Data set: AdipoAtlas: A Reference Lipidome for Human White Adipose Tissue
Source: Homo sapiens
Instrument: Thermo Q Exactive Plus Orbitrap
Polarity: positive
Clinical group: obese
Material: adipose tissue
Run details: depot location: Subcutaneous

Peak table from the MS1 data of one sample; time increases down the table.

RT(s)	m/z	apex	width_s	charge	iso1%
2067	149.024	3.0e6	5	-	-
2067	158.027	2.8e7	7	-	-
2067	141.000	8.9e6	9	-	-
2067	214.084	2.5e6	11	-	-
2070	103.956	3.3e6	4	-	-
2071	100.076	4.6e6	9	-	-
2071	214.095	2.4e6	12	-	-
2074	141.000	9.0e6	6	-	-
2076	103.956	3.4e6	8	-	-
2076	199.189	2.4e6	4	-	-
2076	214.085	2.3e6	11	-	-
2076	141.000	8.1e6	2	-	-
2077	199.189	2.5e6	150	-	-
2077	158.027	3.0e7	7	-	-
2079	100.076	4.7e6	15	-	-
2080	214.085	2.4e6	11	-	-
2080	103.956	3.6e6	3	1	3
2081	177.055	2.1e6	16	-	-
2082	214.095	2.8e6	19	-	-
2083	144.982	1.4e7	14	-	-
2085	103.956	3.8e6	6	-	-
2085	159.011	2.9e6	33	-	-
2085	214.085	2.4e6	10	-	-
2086	149.023	3.4e6	17	-	-
2086	103.132	8.7e6	4	-	-
2088	145.017	2.0e6	5	-	-
2089	100.076	4.6e6	5	-	-
2089	103.956	3.7e6	9	-	-
2090	214.085	2.6e6	10	-	-
2091	146.980	6.8e6	46	1	6
2092	158.027	3.2e7	6	1	7
2092	149.023	3.4e6	10	-	-
2093	214.095	2.5e6	8	-	-
2094	141.000	9.3e6	28	-	-
2095	100.076	4.7e6	4	-	-
2095	177.055	2.2e6	4	-	-
2097	103.956	3.8e6	4	-	-
2097	144.982	1.5e7	17	-	-
2097	214.095	2.4e6	8	1	10
2100	177.055	2.1e6	8	-	-
2101	144.982	1.4e7	4	-	-
2101	103.956	3.4e6	3	-	-
2101	214.084	2.6e6	22	-	-
2103	103.956	3.5e6	5	1	3
2103	149.023	3.4e6	7	-	-
2103	158.027	3.0e7	5	-	-
2105	158.027	2.9e7	5	-	-
2107	100.076	4.6e6	2	-	-
2107	103.132	8.8e6	11	-	-
2108	103.956	3.7e6	6	-	-
2109	100.076	4.8e6	6	-	-
2109	177.055	2.2e6	17	-	-
2110	144.982	1.4e7	10	-	-
2110	149.023	3.4e6	5	-	-
2111	149.023	3.2e6	7	-	-
2113	212.074	2.7e6	174	-	-
2113	214.084	2.5e6	25	-	-
2114	145.017	2.1e6	32	-	-
2115	103.956	3.6e6	5	-	-
2115	214.095	2.4e6	26	-	-
2116	159.011	2.5e6	5	-	-
2117	144.982	1.5e7	6	-	-
2117	103.956	3.9e6	10	-	-
2118	100.076	4.5e6	3	-	-
2118	149.023	3.2e6	5	-	-
2119	141.000	9.1e6	12	-	-
2120	159.011	2.7e6	7	-	-
2121	100.076	4.3e6	8	-	-
2124	214.084	2.1e6	5	-	-
2126	158.027	3.0e7	3	-	-
2126	149.023	3.1e6	8	-	-
2126	214.085	3.3e6	5	-	-
2127	158.027	2.9e7	7	-	-
2127	214.084	2.6e6	9	-	-
2129	144.982	1.4e7	4	-	-
2129	103.956	3.6e6	5	-	-
2129	226.951	4.6e6	46	-	-
2129	100.076	4.5e6	5	-	-
2129	177.055	2.2e6	11	-	-
2131	214.095	2.5e6	7	1	9
2131	100.076	4.6e6	4	-	-
2132	149.023	3.5e6	2	-	-
2133	103.956	4.0e6	2	-	-
2134	144.982	1.5e7	17	-	-
2134	141.000	9.1e6	13	-	-
2134	149.023	3.4e6	6	-	-
2134	214.084	2.7e6	11	-	-
2136	103.956	4.0e6	7	-	-
2136	214.095	2.5e6	24	1	10
2138	100.076	4.7e6	5	-	-
2138	159.011	2.7e6	21	-	-
2138	164.013	2.2e6	81	-	-
2140	100.076	4.6e6	5	-	-
2141	214.085	2.8e6	5	-	-
2143	158.027	3.0e7	3	1	7
2143	214.084	2.9e6	13	-	-
2143	177.055	2.2e6	7	-	-
2144	149.023	3.3e6	13	-	-
2147	158.027	2.9e7	4	-	-
2147	103.956	3.7e6	10	-	-
2148	159.011	2.2e6	11	-	-
2148	145.017	2.1e6	28	-	-
2151	158.027	3.1e7	4	-	-
2151	214.084	2.6e6	8	-	-
2152	103.956	3.9e6	4	-	-
2152	149.023	3.4e6	5	-	-
2152	146.980	7.1e6	52	-	-
2153	144.982	1.6e7	5	-	-
2153	100.076	4.3e6	7	-	-
2154	214.084	2.9e6	10	-	-
2155	158.027	3.1e7	4	-	-
2155	141.000	9.2e6	6	1	8
2156	214.095	2.4e6	13	-	-
2157	141.000	9.5e6	3	-	-
2158	100.076	4.8e6	24	-	-
2159	146.980	7.0e6	8	-	-
2159	103.956	3.9e6	6	-	-
2159	144.982	1.6e7	5	-	-
2160	141.000	8.6e6	2	-	-
2160	177.055	2.1e6	39	-	-
2161	159.011	2.4e6	8	-	-
2163	214.084	2.8e6	13	-	-
2165	149.023	3.4e6	10	-	-
2166	141.000	8.9e6	6	-	-
2166	146.980	7.2e6	6	-	-
2166	103.956	4.0e6	4	-	-
2167	226.951	4.4e6	12	-	-
2167	145.017	2.3e6	6	-	-
2167	159.011	2.6e6	3	-	-
2170	158.027	2.9e7	8	-	-
2170	141.000	8.5e6	2	-	-
2170	149.023	3.4e6	7	-	-
2170	144.982	1.5e7	5	-	-
2171	159.011	2.5e6	5	-	-
2173	141.000	9.1e6	7	-	-
2173	214.095	2.3e6	21	-	-
2173	103.956	4.1e6	11	-	-
2173	105.954	2.1e6	4	-	-
2177	158.027	3.0e7	13	1	7
2178	146.980	7.1e6	4	-	-
2178	214.084	2.8e6	18	-	-
2179	159.011	2.3e6	6	-	-
2181	146.980	6.8e6	3	-	-
2182	214.084	3.0e6	6	-	-
2184	214.095	2.4e6	8	-	-
2184	141.000	9.6e6	7	-	-
2184	226.951	4.5e6	4	-	-
2185	144.982	1.7e7	23	-	-
2185	146.980	7.1e6	10	-	-
2185	103.956	3.9e6	3	1	3
2186	214.084	2.5e6	9	-	-
2187	103.956	3.6e6	2	-	-
2187	141.000	8.9e6	5	-	-
2188	100.076	4.7e6	16	-	-
2189	226.951	4.1e6	4	-	-
2189	149.023	3.3e6	4	-	-
2190	236.072	5.9e6	1172	-	-
2191	214.084	3.0e6	10	-	-
2191	159.011	2.9e6	2	-	-
2191	145.017	2.1e6	2	-	-
2192	149.023	3.4e6	11	-	-
2193	226.951	4.3e6	6	-	-
2196	158.027	3.1e7	11	1	7
2196	216.085	1.8e7	939	-	-
2196	141.000	9.0e6	4	-	-
2196	103.956	4.2e6	8	-	-
2197	146.980	7.4e6	5	1	6
2198	198.185	1.7e7	326	-	-
2198	214.095	2.4e6	27	1	11
2198	177.055	2.3e6	11	-	-
2198	103.956	3.7e6	3	-	-
2199	214.085	2.4e6	12	-	-
2200	159.011	2.8e6	21	-	-
2202	158.027	3.0e7	7	-	-
2202	103.956	4.1e6	7	-	-
2203	141.000	9.2e6	8	-	-
2203	214.084	2.7e6	13	-	-
2204	144.982	1.7e7	14	-	-
2205	100.076	4.3e6	4	-	-
2205	149.023	3.1e6	5	-	-
2206	145.017	2.2e6	2	-	-
2207	214.085	2.9e6	2	-	-
2208	103.956	3.9e6	4	-	-
2209	146.980	7.6e6	7	-	-
2210	158.027	3.0e7	6	1	6
2210	141.000	9.1e6	6	-	-
2210	144.982	1.6e7	3	-	-
2210	146.980	7.7e6	6	-	-
2213	214.085	2.4e6	6	-	-
2213	177.055	2.2e6	18	-	-
2214	159.011	2.2e6	4	-	-
2215	158.027	3.0e7	9	-	-
2215	144.982	1.7e7	5	-	-
2215	149.023	3.4e6	10	-	-
2215	214.095	2.5e6	11	1	11
2217	226.951	4.6e6	23	-	-
2218	103.956	3.7e6	2	-	-
2219	141.000	9.2e6	2	-	-
2219	146.980	7.4e6	4	-	-
2219	214.084	2.7e6	13	-	-
